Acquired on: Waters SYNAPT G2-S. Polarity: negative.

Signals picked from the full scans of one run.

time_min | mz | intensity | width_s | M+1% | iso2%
4.08 | 213.112 | 4.0e2 | 11 | - | -
4.08 | 280.117 | 3.3e2 | 5 | - | -
4.08 | 313.162 | 3.2e2 | 32 | - | -
4.08 | 305.015 | 3.2e2 | 19 | - | -
4.08 | 447.212 | 2.8e2 | 5 | - | -
4.08 | 536.172 | 2.6e2 | 13 | - | -
4.08 | 309.099 | 2.4e2 | 16 | - | -
4.10 | 507.142 | 1.5e3 | 4 | - | -
4.10 | 401.177 | 1.3e3 | 6 | - | -
4.10 | 347.131 | 1.2e3 | 5 | - | -
4.10 | 123.117 | 7.6e2 | 4 | - | -
4.10 | 471.181 | 4.6e2 | 5 | - | -
4.10 | 305.109 | 4.6e2 | 5 | - | -
4.10 | 259.154 | 4.3e2 | 9 | - | -
4.10 | 277.064 | 4.1e2 | 10 | - | -
4.10 | 415.155 | 3.6e2 | 6 | - | -
4.10 | 409.108 | 3.3e2 | 6 | - | -
4.10 | 415.192 | 3.2e2 | 7 | - | -
4.10 | 285.167 | 2.8e2 | 13 | - | -
4.11 | 399.160 | 9.3e2 | 6 | - | -
4.11 | 411.073 | 7.0e2 | 5 | - | -
4.11 | 332.078 | 4.0e2 | 4 | - | -
4.11 | 428.195 | 3.4e2 | 24 | - | -
4.13 | 418.203 | 1.5e3 | 4 | 34 | -
4.13 | 196.096 | 1.5e3 | 6 | - | -
4.13 | 184.097 | 1.4e3 | 5 | - | -
4.13 | 228.122 | 8.4e2 | 10 | - | -
4.13 | 477.097 | 8.3e2 | 13 | - | -
4.13 | 429.207 | 5.9e2 | 7 | 36 | -
4.13 | 241.107 | 4.2e2 | 8 | - | -
4.13 | 230.084 | 3.5e2 | 7 | - | -
4.13 | 320.932 | 3.0e2 | 25 | - | -
4.13 | 411.161 | 2.7e2 | 6 | - | -
4.13 | 365.194 | 2.6e2 | 6 | - | -
4.13 | 286.036 | 2.6e2 | 6 | - | -
4.13 | 160.040 | 2.5e2 | 15 | - | -
4.13 | 169.121 | 2.5e2 | 15 | - | -
4.15 | 389.141 | 2.2e3 | 6 | 24 | -
4.15 | 383.165 | 9.3e2 | 4 | 27 | -
4.15 | 375.162 | 9.2e2 | 6 | - | -
